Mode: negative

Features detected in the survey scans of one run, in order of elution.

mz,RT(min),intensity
417.060,5.88,3.9e4
320.068,5.90,1.1e5
336.034,5.90,6.4e4
216.015,5.90,3.3e5
200.020,5.90,2.8e5
235.035,5.90,1.7e5
406.044,5.90,1.5e5
287.005,5.90,1.2e5
162.041,5.90,9.9e4
308.987,5.90,9.2e4
113.024,5.90,8.8e4
292.032,5.90,8.2e4
226.013,5.90,8.1e4
251.018,5.90,7.5e4
172.949,5.90,6.5e4
565.051,5.90,6.4e4
157.051,5.90,5.7e4
417.047,5.90,4.5e4
250.146,5.90,4.4e4
247.046,5.90,4.3e4
386.035,5.90,4.1e4
118.015,5.93,2.3e5
412.074,5.93,1.3e5
350.063,5.93,1.3e5
173.002,5.93,1.2e5
583.061,5.93,1.0e5
396.051,5.93,9.6e4
156.030,5.93,8.2e4
152.036,5.93,7.9e4
206.067,5.93,7.1e4
112.004,5.93,6.8e4
171.078,5.93,6.4e4
291.036,5.93,6.1e4
237.026,5.93,5.7e4
372.039,5.93,5.3e4
173.069,5.93,5.2e4
201.041,5.93,4.7e4
360.027,5.93,4.7e4
435.959,5.93,4.3e4
403.063,5.95,6.6e4
367.042,5.95,5.1e4
144.002,5.95,4.0e5
129.015,5.95,2.0e5
295.031,5.95,1.3e5
250.057,5.95,9.1e4
209.067,5.95,8.7e4
383.068,5.95,5.6e4
425.075,5.95,4.2e4
408.060,5.98,5.1e5
395.065,5.98,4.1e5
427.055,5.98,4.1e5
599.021,5.98,3.8e5
365.055,5.98,2.5e5
73.030,5.98,2.4e5
289.038,5.98,2.4e5
423.060,5.98,2.0e5
128.981,5.98,1.6e5
407.028,5.98,1.6e5
425.003,5.98,1.4e5
426.071,5.98,1.3e5
178.044,5.98,1.2e5
214.120,5.98,1.1e5
426.058,5.98,1.1e5
292.068,5.98,1.1e5
394.068,5.98,9.8e4
439.054,5.98,9.7e4
367.070,5.98,7.8e4
406.032,5.98,7.3e4
302.052,5.98,7.2e4
288.042,5.98,6.8e4
391.054,5.98,6.8e4
443.014,5.98,6.4e4
318.019,5.98,6.3e4
441.070,5.98,6.2e4
142.051,5.98,5.9e4
437.039,5.98,4.3e4
100.986,5.98,4.0e4
393.038,6.00,1.8e5
373.023,6.00,4.3e5
203.083,6.00,4.2e5
193.024,6.00,4.2e5
321.047,6.00,3.6e5
127.004,6.00,3.2e5
131.024,6.00,2.7e5
419.069,6.00,2.7e5
281.016,6.00,2.6e5
124.988,6.00,2.6e5
158.994,6.00,2.5e5
175.014,6.00,2.1e5
191.012,6.00,2.0e5
129.016,6.00,1.7e5
256.047,6.00,1.7e5
369.008,6.00,1.5e5
217.016,6.00,1.4e5
390.073,6.00,1.4e5
372.027,6.00,1.2e5
123.902,6.00,1.1e5
469.011,6.00,1.1e5
191.090,6.00,1.0e5
557.066,6.00,9.9e4
207.015,6.00,8.7e4
118.999,6.00,7.4e4
484.095,6.00,7.1e4
410.059,6.00,6.9e4
247.064,6.00,6.2e4
432.072,6.00,6.1e4
512.090,6.00,6.0e4
235.027,6.00,5.8e4
239.141,6.00,5.5e4
238.979,6.00,5.2e4
352.025,6.00,4.9e4
102.028,6.00,4.7e4
461.025,6.00,4.6e4
174.017,6.00,4.5e4
81.046,6.00,4.0e4
129.024,6.03,1.6e5
191.029,6.03,1.5e5
129.059,6.03,1.2e5
163.018,6.03,1.2e5
130.999,6.03,1.0e5
145.003,6.03,7.9e4
154.088,6.03,5.9e4
398.058,6.03,5.4e4
333.011,6.03,3.9e4
383.068,6.05,5.3e4
130.993,6.05,4.8e4
402.108,6.05,4.6e4
113.013,6.05,4.1e4
191.012,6.08,2.1e5
327.058,6.08,1.4e5
210.034,6.08,1.4e5
353.037,6.08,1.2e5
163.080,6.08,6.7e4
112.004,6.08,6.2e4
122.025,6.08,5.9e4
137.025,6.08,5.6e4
343.029,6.08,5.4e4
322.051,6.08,5.0e4
137.941,6.08,4.7e4
347.015,6.08,4.6e4
358.060,6.08,4.4e4
377.035,6.10,5.0e4
154.058,6.10,5.4e5
148.044,6.10,2.8e5
387.019,6.10,9.9e4
149.034,6.10,9.5e4
245.031,6.10,8.6e4
166.044,6.10,7.6e4
423.040,6.10,6.3e4
539.052,6.10,4.9e4
109.041,6.10,4.6e4
359.024,6.12,6.0e4
190.950,6.13,8.7e4
162.970,6.13,7.2e4
188.029,6.13,5.1e4
172.949,6.13,4.8e4
233.043,6.13,4.6e4
373.063,6.15,2.6e5
255.013,6.15,6.4e4
169.015,6.15,5.6e4
233.018,6.15,5.4e4
143.035,6.15,4.8e4
160.025,6.18,7.0e4
191.032,6.18,6.4e4
364.042,6.20,4.5e5
380.053,6.20,2.0e5
88.988,6.20,2.0e5
291.053,6.20,1.3e5
361.023,6.20,9.8e4
228.052,6.20,7.3e4
191.090,6.20,7.0e4
163.080,6.20,6.8e4
293.069,6.20,6.2e4
361.040,6.20,4.8e4
171.067,6.20,4.4e4
185.082,6.20,4.3e4
218.104,6.20,4.0e4
599.021,6.22,9.8e4
129.025,6.23,1.2e5
405.030,6.23,8.2e4
112.999,6.23,4.8e4
400.074,6.23,4.8e4
368.056,6.23,4.6e4
189.041,6.23,4.4e4
233.043,6.23,4.2e4
114.936,6.25,6.0e4
125.025,6.25,4.2e4
169.099,6.28,6.3e4
305.033,6.28,5.3e4
315.034,6.28,4.8e4
141.067,6.28,4.6e4
145.051,6.28,4.4e4
129.026,6.28,4.3e4
129.015,6.30,9.4e4
129.059,6.30,7.7e4
149.034,6.30,6.4e4
226.013,6.30,5.5e4
146.025,6.30,5.4e4
154.088,6.30,5.1e4
382.053,6.33,1.1e5
